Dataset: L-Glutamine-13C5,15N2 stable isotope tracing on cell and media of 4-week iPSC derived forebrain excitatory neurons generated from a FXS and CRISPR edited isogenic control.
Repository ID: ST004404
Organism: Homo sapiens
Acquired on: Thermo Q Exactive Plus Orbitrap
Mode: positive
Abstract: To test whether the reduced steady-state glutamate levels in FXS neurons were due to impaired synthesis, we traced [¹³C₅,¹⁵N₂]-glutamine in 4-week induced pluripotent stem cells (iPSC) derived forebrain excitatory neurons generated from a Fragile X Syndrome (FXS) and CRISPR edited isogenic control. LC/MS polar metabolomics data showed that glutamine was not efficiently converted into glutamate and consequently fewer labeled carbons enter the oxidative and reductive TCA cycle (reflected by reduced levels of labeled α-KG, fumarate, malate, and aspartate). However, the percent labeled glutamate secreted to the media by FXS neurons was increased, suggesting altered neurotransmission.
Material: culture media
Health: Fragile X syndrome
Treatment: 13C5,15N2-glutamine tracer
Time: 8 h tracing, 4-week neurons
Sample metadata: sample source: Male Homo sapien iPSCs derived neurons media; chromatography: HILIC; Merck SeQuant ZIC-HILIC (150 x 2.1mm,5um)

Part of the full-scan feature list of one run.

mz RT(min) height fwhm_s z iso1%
242.019 6.68 1.6e5 20 - -
204.063 6.68 1.5e5 9 - -
600.283 6.68 1.2e5 42 - -
137.060 6.68 9.4e4 17 - -
107.049 6.68 7.2e4 12 - -
106.066 6.68 6.4e4 23 - -
344.134 6.68 6.4e4 14 - -
285.124 6.68 6.0e4 13 - -
302.081 6.68 5.7e4 7 - -
403.189 6.68 5.3e4 7 - -
426.151 6.68 4.5e4 12 - -
95.050 6.71 4.6e5 17 - -
121.065 6.71 1.8e5 20 - -
163.075 6.71 1.6e5 101 - -
164.071 6.71 1.5e5 16 - -
388.342 6.71 1.4e5 46 - -
407.106 6.71 7.9e4 9 - -
155.107 6.71 6.5e4 45 - -
109.065 6.71 6.2e4 22 - -
220.925 6.71 6.2e4 51 - -
261.121 6.71 5.7e4 30 - -
310.216 6.71 5.1e4 26 - -
89.108 6.73 5.2e5 59 - -
223.108 6.73 2.0e5 14 - -
437.133 6.73 1.7e5 19 - -
251.054 6.73 1.7e5 26 - -
286.104 6.73 1.4e5 17 - -
206.081 6.73 1.3e5 13 - -
208.170 6.73 7.2e4 10 - -
154.123 6.73 6.4e4 56 - -
157.170 6.73 6.0e4 25 - -
188.092 6.73 5.9e4 10 - -
327.130 6.73 5.7e4 9 - -
206.067 6.73 5.6e4 10 - -
216.123 6.73 5.5e4 9 - -
115.087 6.75 7.1e5 39 - -
198.124 6.75 1.5e5 36 - -
455.185 6.75 1.5e5 22 - -
288.203 6.75 1.4e5 46 - -
147.169 6.75 1.1e5 52 - -
